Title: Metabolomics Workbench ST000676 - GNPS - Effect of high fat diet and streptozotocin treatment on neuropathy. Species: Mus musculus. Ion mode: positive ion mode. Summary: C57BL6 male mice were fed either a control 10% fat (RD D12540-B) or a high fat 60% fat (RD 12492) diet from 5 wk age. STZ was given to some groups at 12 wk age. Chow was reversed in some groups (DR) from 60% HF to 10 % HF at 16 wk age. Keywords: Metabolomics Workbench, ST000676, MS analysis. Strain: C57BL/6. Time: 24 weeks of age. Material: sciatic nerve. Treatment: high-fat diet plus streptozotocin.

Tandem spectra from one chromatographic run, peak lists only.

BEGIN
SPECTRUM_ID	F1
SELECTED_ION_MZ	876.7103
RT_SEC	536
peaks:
184.0726 / 7, 547.4743 / 4, 573.4848 / 9, 575.4969 / 4, 577.4302 / 4
577.4546 / 3, 577.5120 / 9, 579.4581 / 8, 579.4924 / 2, 601.5111 / 5
603.5335 / 7, 605.4775 / 11, 687.6243 / 4, 689.6517 / 10, 690.6437 / 21
691.6456 / 100, 693.6443 / 2, 817.5981 / 5, 817.6450 / 4, 818.6620 / 45
831.6708 / 7, 841.7148 / 10, 858.6996 / 3, 859.7018 / 12, 860.6921 / 3
870.6974 / 9, 871.6938 / 4, 872.7082 / 2
END

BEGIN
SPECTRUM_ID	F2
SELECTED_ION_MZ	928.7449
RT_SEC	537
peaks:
184.0735 / 6, 868.6049 / 13, 870.6918 / 100, 928.7471 / 33
END

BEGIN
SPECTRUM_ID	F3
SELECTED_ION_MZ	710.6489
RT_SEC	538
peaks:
265.2529 / 2, 266.2554 / 2, 407.3120 / 3, 408.3154 / 7, 409.3271 / 41
410.3341 / 80, 411.3370 / 76, 412.3501 / 11, 413.3538 / 10, 435.3528 / 5
436.3524 / 9, 437.3542 / 8, 575.5026 / 2, 576.5062 / 7, 577.5112 / 18
603.5362 / 4, 604.5404 / 22, 605.5386 / 100, 693.5967 / 7, 708.3466 / 3
END

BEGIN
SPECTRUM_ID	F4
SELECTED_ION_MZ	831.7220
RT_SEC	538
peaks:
689.6448 / 18, 690.6469 / 100
END

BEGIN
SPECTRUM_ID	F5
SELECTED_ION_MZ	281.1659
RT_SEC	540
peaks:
121.0271 / 4, 122.0310 / 4, 123.0325 / 3, 149.0230 / 59, 150.0268 / 90
151.0285 / 100, 205.0834 / 3, 206.0898 / 12, 207.0917 / 21, 281.1651 / 25
END

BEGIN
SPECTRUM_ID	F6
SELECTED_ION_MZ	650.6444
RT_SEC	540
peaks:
252.2733 / 2, 264.2670 / 34, 282.2753 / 5, 444.2990 / 3, 614.6262 / 8
632.6288 / 100, 650.6414 / 45
END

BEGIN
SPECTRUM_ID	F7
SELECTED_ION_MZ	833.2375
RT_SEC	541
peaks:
184.0719 / 9, 355.0711 / 4, 689.6400 / 12, 690.6423 / 11, 691.6475 / 100
692.6473 / 12, 833.2363 / 24
END

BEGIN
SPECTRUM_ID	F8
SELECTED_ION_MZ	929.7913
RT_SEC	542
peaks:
59.0637 / 2, 184.0731 / 6, 869.6151 / 11, 870.6976 / 6, 871.6969 / 100
929.7814 / 100
END

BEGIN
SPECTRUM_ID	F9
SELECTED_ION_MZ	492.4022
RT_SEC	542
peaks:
102.1290 / 100, 391.3054 / 12, 475.2811 / 4, 475.3072 / 6, 475.4641 / 6
492.3990 / 52
END

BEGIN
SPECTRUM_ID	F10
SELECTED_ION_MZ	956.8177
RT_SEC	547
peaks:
184.0754 / 6, 872.7009 / 3, 873.7139 / 22, 896.7145 / 3, 898.7238 / 100
END

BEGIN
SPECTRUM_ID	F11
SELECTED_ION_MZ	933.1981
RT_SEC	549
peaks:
184.0731 / 6, 835.6241 / 2, 872.7117 / 2, 873.7130 / 12, 874.7098 / 100
875.7172 / 10, 894.6854 / 10, 895.6963 / 6
END

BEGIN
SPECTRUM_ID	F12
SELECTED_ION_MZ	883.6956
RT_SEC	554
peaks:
184.0733 / 8, 711.6241 / 5, 835.6202 / 10, 872.7097 / 100, 873.7157 / 4
END
